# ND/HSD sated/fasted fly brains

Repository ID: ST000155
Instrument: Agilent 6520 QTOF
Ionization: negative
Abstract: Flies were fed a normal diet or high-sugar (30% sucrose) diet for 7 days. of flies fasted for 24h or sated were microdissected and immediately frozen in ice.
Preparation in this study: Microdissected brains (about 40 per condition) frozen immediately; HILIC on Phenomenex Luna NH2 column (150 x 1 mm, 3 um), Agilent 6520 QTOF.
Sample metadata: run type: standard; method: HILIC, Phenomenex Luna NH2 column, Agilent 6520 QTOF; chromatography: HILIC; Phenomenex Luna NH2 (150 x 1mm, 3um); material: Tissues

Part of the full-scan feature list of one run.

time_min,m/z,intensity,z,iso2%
21.20,536.805,1.4e3,-,-
21.20,176.931,1.1e3,-,-
21.20,956.972,1.1e3,-,-
21.20,176.046,1.0e3,-,-
21.20,432.832,6.9e2,-,-
21.20,208.072,6.3e2,-,-
21.22,372.863,1.3e3,-,-
21.22,371.870,1.0e3,-,-
21.22,500.838,1.0e3,-,-
21.22,577.820,9.5e2,-,-
21.22,354.855,9.0e2,-,-
21.22,605.995,8.3e2,-,-
21.24,517.851,1.1e3,-,-
21.24,283.265,7.6e2,-,-
21.24,477.841,7.5e2,-,-
21.25,536.943,1.2e3,-,-
21.25,306.993,7.9e2,-,-
21.25,414.967,7.7e2,-,-
21.25,540.052,6.2e2,-,-
21.27,248.967,1.6e3,-,-
21.27,311.904,1.1e3,-,-
21.27,518.924,1.1e3,-,-
21.27,621.906,1.0e3,-,-
21.27,249.020,9.0e2,-,-
21.29,362.980,1.5e3,-,-
21.29,330.908,9.5e2,-,-
21.29,646.898,6.3e2,-,-
21.30,594.911,1.7e3,1,-
21.30,179.987,1.2e3,-,-
21.30,353.859,9.6e2,-,-
21.30,452.948,8.2e2,-,-
21.30,622.896,7.8e2,-,-
21.30,319.974,6.3e2,-,-
21.32,358.929,1.9e3,-,-
21.32,341.973,1.7e3,-,-
21.32,283.001,1.3e3,-,-
21.32,343.979,1.1e3,-,-
21.32,252.922,9.4e2,-,-
21.32,260.917,9.0e2,-,-
21.32,436.907,8.7e2,-,-
21.32,696.972,8.6e2,-,-
21.32,592.861,7.7e2,-,-
21.32,421.948,6.4e2,-,-
21.32,500.918,6.2e2,-,-
21.32,275.882,6.1e2,-,-
21.34,634.951,1.8e3,1,-
21.34,498.926,1.6e3,-,-
21.34,618.992,1.6e3,-,-
21.34,402.939,1.5e3,-,-
21.34,218.978,1.3e3,-,-
21.34,576.895,1.0e3,-,-
21.34,610.978,8.6e2,-,-
21.34,587.924,8.5e2,-,-
21.34,300.958,7.0e2,-,-
21.34,499.921,6.7e2,-,-
21.34,468.931,6.6e2,-,-
21.34,300.013,6.5e2,-,-
21.35,588.992,1.8e3,-,-
21.35,612.921,1.7e3,1,25
21.35,478.948,1.5e3,-,-
21.35,138.980,1.4e3,-,-
21.35,390.947,1.3e3,-,-
21.35,509.947,1.3e3,-,-
21.35,576.903,1.1e3,-,-
21.35,567.102,9.7e2,-,-
21.35,672.889,8.3e2,-,-
21.35,556.932,7.2e2,-,-
21.35,610.870,6.5e2,-,-
21.35,276.878,6.0e2,-,-
21.37,440.957,1.8e3,-,-
21.37,412.958,1.6e3,-,-
21.37,619.914,1.2e3,-,-
21.37,698.885,1.2e3,-,-
21.37,416.949,9.9e2,-,-
21.37,176.981,9.3e2,-,-
21.37,664.901,9.1e2,-,-
21.37,550.903,8.2e2,-,-
21.37,329.032,8.0e2,-,-
21.37,510.950,7.4e2,-,-
21.37,482.958,6.4e2,-,-
21.37,632.957,6.2e2,-,-
21.39,432.968,1.8e3,-,-
21.39,515.938,1.4e3,-,-
21.39,270.964,1.2e3,-,-
21.39,457.829,8.5e2,-,-
21.40,400.970,1.5e3,-,-
21.40,490.935,1.5e3,-,-
21.40,380.988,1.2e3,-,-
21.40,422.949,9.6e2,-,-
21.40,466.953,8.2e2,-,-
21.40,326.963,7.2e2,-,-
21.40,235.916,6.3e2,-,-
21.40,285.050,6.3e2,-,-
21.42,474.918,1.7e3,-,-
21.42,333.021,1.3e3,-,-
21.42,289.034,1.2e3,-,-
21.42,344.971,1.2e3,-,-
21.42,165.134,1.1e3,-,-
21.42,458.827,9.0e2,-,-
21.42,254.908,6.8e2,-,-
21.42,579.034,6.4e2,-,-
21.42,521.030,6.4e2,-,-
21.44,333.025,1.4e3,-,-
21.44,256.951,9.5e2,-,-
21.44,475.026,7.2e2,-,-
21.44,426.961,6.8e2,-,-
21.44,322.984,6.1e2,-,-
21.47,294.891,1.3e3,-,-
21.47,983.994,7.2e2,-,-
21.49,236.980,6.9e2,-,-
21.49,272.879,6.5e2,-,-
21.50,528.927,9.9e2,-,-
21.50,174.054,6.3e2,-,-
21.52,1018.090,1.4e3,-,-
21.52,494.953,1.1e3,1,-
21.54,451.948,8.4e2,-,-
21.55,229.007,1.1e3,-,-
21.55,842.024,1.0e3,-,-
21.55,254.956,9.1e2,-,-
21.55,155.060,8.9e2,-,-
21.55,391.477,7.3e2,-,-
21.57,329.028,8.3e2,-,-
21.57,706.989,6.7e2,-,-
21.57,406.945,6.3e2,-,-
21.59,295.146,8.8e2,-,-
21.59,156.001,8.6e2,-,-
21.59,746.073,7.6e2,-,-
21.59,680.969,6.2e2,-,-
21.60,898.023,1.1e3,-,-
21.60,186.979,7.4e2,-,-
21.60,143.107,6.9e2,-,-
21.60,783.038,6.7e2,-,-
21.60,493.959,6.5e2,-,-
21.60,984.006,6.3e2,-,-
21.62,643.003,9.5e2,-,-
21.62,953.987,6.5e2,-,-
21.64,502.928,1.8e3,-,-
21.64,761.047,1.8e3,2,-
21.64,476.943,1.4e3,-,-
21.64,996.012,1.3e3,-,-
21.64,152.931,1.2e3,-,-
21.64,425.088,9.1e2,-,-
21.64,406.939,8.0e2,-,-
21.65,73.030,1.6e3,-,-
21.65,210.999,1.3e3,-,-
21.65,449.949,8.9e2,-,-
21.65,772.039,8.8e2,2,-
21.65,257.922,8.3e2,-,-
21.65,956.993,7.4e2,-,-
21.65,405.024,6.3e2,-,-
21.65,485.972,6.2e2,-,-
21.67,348.497,1.1e3,2,-
21.67,540.053,1.0e3,-,-
21.67,746.068,1.0e3,-,-
21.67,217.014,1.0e3,-,-
21.67,972.053,8.9e2,1,-
21.69,241.979,1.8e3,2,-
21.69,697.993,1.0e3,1,-
21.69,846.048,9.3e2,-,-
21.69,764.554,7.3e2,-,-
21.70,339.489,1.1e3,-,-
21.70,158.925,8.8e2,-,-
21.70,318.885,7.5e2,-,-
21.70,828.026,7.5e2,-,-
21.70,700.018,6.5e2,-,-
21.72,695.931,1.1e3,-,-
21.72,346.058,9.9e2,-,-
21.72,248.972,9.0e2,-,-
21.72,822.042,8.7e2,-,-
21.72,691.993,8.0e2,-,-
21.72,1062.011,6.2e2,-,-
21.72,968.004,6.1e2,-,-
21.74,176.043,7.7e2,-,-
21.74,784.144,7.5e2,-,-
21.75,290.967,1.4e3,-,-
21.75,196.036,9.4e2,-,-
21.77,397.052,1.5e3,-,-
21.77,449.954,7.6e2,-,-
21.77,167.022,6.7e2,-,-
21.77,199.039,6.6e2,-,-
21.77,259.021,6.6e2,-,-
21.79,950.041,1.6e3,1,-
21.80,384.004,1.2e3,-,-
21.80,346.051,9.0e2,-,-
21.82,462.976,1.7e3,-,-
21.82,379.988,1.3e3,-,-
21.82,300.017,1.3e3,-,-
21.82,214.914,9.7e2,-,-
21.82,380.984,9.2e2,-,-
21.82,210.990,8.4e2,-,-
21.82,179.031,7.1e2,-,-
21.84,300.918,1.5e3,-,-
21.84,383.030,1.4e3,-,-
21.84,417.092,8.9e2,-,-
21.84,318.894,7.5e2,-,-
21.84,534.920,6.3e2,-,-
21.84,177.042,6.1e2,-,-
21.85,461.010,1.6e3,-,-
21.85,370.527,1.3e3,-,-
21.85,600.866,1.2e3,-,-
21.85,530.876,1.2e3,-,-
21.85,382.899,1.1e3,-,-
21.85,520.846,9.7e2,-,-
21.85,540.953,8.1e2,-,-
21.85,574.876,7.5e2,-,-
21.85,532.869,7.2e2,-,-
21.85,634.849,6.1e2,-,-
21.87,456.956,1.8e3,1,-
21.87,270.947,1.7e3,-,-
21.87,289.959,1.4e3,-,-
21.87,460.879,9.6e2,-,-
21.87,470.914,8.0e2,-,-
21.87,556.866,7.2e2,-,-
21.89,442.874,1.6e3,-,-
21.89,284.940,1.0e3,-,-
21.89,388.920,9.9e2,-,-
21.89,194.902,8.4e2,-,-
21.89,224.943,8.1e2,-,-
21.89,626.861,8.1e2,-,-
21.89,293.013,7.1e2,-,-
21.89,469.914,6.0e2,-,-
21.90,548.888,1.2e3,-,-
21.90,452.905,1.2e3,-,-
21.90,415.002,7.7e2,-,-
21.90,291.087,6.3e2,-,-
21.92,412.828,9.6e2,-,-
21.92,252.925,8.8e2,-,-
21.92,378.899,8.7e2,-,-
21.94,490.910,1.5e3,-,-
21.94,330.910,7.9e2,-,-
21.94,246.954,6.7e2,-,-
21.95,150.936,1.6e3,-,-
21.95,477.076,1.3e3,-,-
21.95,196.977,9.2e2,-,-
21.95,558.060,8.3e2,-,-
21.95,59.015,8.2e2,-,-
21.95,259.017,6.8e2,-,-
21.97,430.838,9.9e2,-,-
21.97,358.879,7.6e2,-,-
21.97,311.018,7.1e2,-,-
21.97,329.028,7.0e2,-,-
21.97,416.871,6.7e2,-,-
21.99,479.066,1.6e3,-,-
21.99,691.977,1.6e3,-,-
21.99,983.997,1.0e3,-,-
21.99,436.926,9.2e2,-,-
21.99,312.978,8.3e2,-,-
21.99,908.058,6.7e2,-,-
22.00,380.908,1.2e3,-,-
22.00,414.995,6.5e2,-,-
22.02,311.907,8.8e2,-,-
22.02,141.017,8.8e2,-,-
22.02,415.871,6.7e2,-,-
22.04,395.869,1.6e3,-,-
22.04,354.853,9.1e2,-,-
22.04,165.135,9.0e2,-,-
22.05,534.806,1.6e3,-,-
22.05,475.839,1.5e3,-,-
22.05,318.889,9.9e2,-,-
22.05,176.045,9.6e2,-,-
22.05,372.866,8.4e2,-,-
22.05,536.811,7.7e2,-,-
22.07,473.844,1.3e3,-,-
22.07,98.954,8.9e2,-,-
22.09,235.918,1.1e3,-,-
22.09,353.860,7.7e2,-,-
22.09,556.852,6.6e2,-,-
22.09,638.786,6.2e2,-,-
22.10,260.921,1.4e3,-,-
22.10,254.960,7.1e2,-,-
22.10,208.071,6.2e2,-,-
22.12,1002.927,1.2e3,-,-
22.12,196.901,8.4e2,-,-
22.12,486.868,6.3e2,-,-
22.14,382.896,1.9e3,-,-
22.14,270.942,1.3e3,-,-
22.15,149.967,1.5e3,-,-
22.15,176.979,7.5e2,-,-
22.15,361.037,6.8e2,-,-
22.15,503.884,6.7e2,-,-
22.17,228.945,1.3e3,-,-
22.17,254.955,7.9e2,-,-
22.17,248.967,7.7e2,-,-
22.17,505.882,7.7e2,-,-
22.17,344.911,7.1e2,-,-
22.17,285.047,6.3e2,-,-
22.17,268.924,6.2e2,-,-
22.19,278.937,1.2e3,-,-
22.20,514.857,9.2e2,1,-
22.20,348.860,6.9e2,-,-
22.22,200.960,7.0e2,-,-
22.22,362.912,6.1e2,-,-
22.24,204.929,1.1e3,-,-
22.24,158.932,1.0e3,-,-
22.24,138.979,9.5e2,-,-
22.24,134.973,8.1e2,-,-
22.24,360.887,7.0e2,-,-
22.24,171.138,6.7e2,-,-
22.24,347.928,6.4e2,-,-
22.25,157.938,1.1e3,-,-
22.25,212.912,1.1e3,-,-
22.25,196.908,8.9e2,-,-
22.25,349.929,7.3e2,-,-
22.25,379.909,6.5e2,-,-
22.27,330.910,1.3e3,-,-
22.27,412.828,1.1e3,-,-
22.27,425.907,9.3e2,-,-
22.29,384.897,6.3e2,-,-
22.29,233.040,6.1e2,-,-
22.30,374.854,6.4e2,-,-
22.32,957.963,1.4e3,-,-
22.32,380.904,1.3e3,-,-
22.32,186.976,1.1e3,-,-
22.34,117.019,8.1e2,-,-
22.34,480.879,7.3e2,-,-
22.35,460.870,9.5e2,-,-
22.35,556.857,9.3e2,-,-
22.37,259.921,1.6e3,-,-
22.37,1030.017,1.3e3,-,-
22.37,141.015,9.8e2,-,-
22.37,120.040,9.8e2,-,-
22.37,399.861,8.2e2,-,-
22.37,706.993,7.7e2,-,-
22.37,794.009,7.4e2,-,-
22.37,1062.018,6.8e2,-,-
22.37,312.974,6.8e2,-,-
22.37,501.837,6.8e2,-,-
22.37,1031.981,6.4e2,-,-
22.37,171.137,6.1e2,-,-
22.39,94.982,7.6e2,-,-
22.39,233.044,7.3e2,-,-
22.39,129.020,7.2e2,-,-
22.39,248.972,7.0e2,-,-
22.39,339.896,6.5e2,-,-
22.39,364.889,6.3e2,-,-
22.40,214.914,1.6e3,-,-
22.40,552.815,9.5e2,-,-
22.40,574.875,6.6e2,-,-
22.40,456.967,6.3e2,-,-
22.40,612.782,6.2e2,-,-
22.44,262.960,7.2e2,-,-
22.45,254.906,9.9e2,-,-
22.45,366.933,8.6e2,-,-
22.45,372.864,7.2e2,-,-
22.47,490.801,8.5e2,-,-
22.47,760.764,6.9e2,-,-
22.49,533.812,1.1e3,-,-
22.49,288.914,9.6e2,-,-
22.50,288.909,1.3e3,-,-
22.50,214.915,1.3e3,-,-
22.50,173.077,1.1e3,-,-
22.50,354.856,9.0e2,-,-
22.50,596.823,8.0e2,-,-
22.52,196.930,6.8e2,-,-
22.54,255.229,8.3e2,-,-
22.54,254.907,8.1e2,-,-
22.55,416.874,9.9e2,-,-
22.55,442.873,6.9e2,-,-
22.55,537.803,6.1e2,-,-
22.57,275.878,9.1e2,-,-
22.57,374.853,7.5e2,-,-
22.57,657.793,7.2e2,-,-
22.59,378.992,1.0e3,-,-
22.59,353.856,8.3e2,-,-
22.59,293.995,7.0e2,-,-
22.60,380.907,1.2e3,-,-
22.60,553.819,7.5e2,-,-
22.60,285.042,6.8e2,-,-
22.60,143.106,6.8e2,-,-
22.60,658.792,6.5e2,-,-
22.62,354.852,1.1e3,-,-
22.64,450.947,6.3e2,-,-
22.64,621.824,6.2e2,-,-
22.65,366.937,1.5e3,-,-
22.65,288.957,1.0e3,-,-
22.65,560.804,8.5e2,-,-
22.65,259.019,8.3e2,-,-
22.65,198.953,7.8e2,-,-
22.65,94.979,7.3e2,-,-
22.65,526.979,6.6e2,-,-
22.65,347.054,6.6e2,-,-
22.65,574.876,6.5e2,-,-
22.67,379.907,8.1e2,-,-
22.69,444.912,1.2e3,-,-
22.69,442.013,1.2e3,-,-
22.69,252.923,9.3e2,-,-
22.69,330.906,8.8e2,-,-
22.69,304.918,7.3e2,-,-
22.70,262.962,1.7e3,-,-
22.70,345.002,6.1e2,-,-
22.72,565.955,9.8e2,-,-
22.72,450.005,9.6e2,-,-
22.72,622.825,9.3e2,-,-
22.72,292.089,7.7e2,-,-
22.72,253.019,6.7e2,-,-
22.72,248.976,6.4e2,-,-
22.74,693.937,7.6e2,-,-
22.74,983.999,7.1e2,-,-
22.74,815.909,6.8e2,-,-
22.74,545.936,6.2e2,-,-
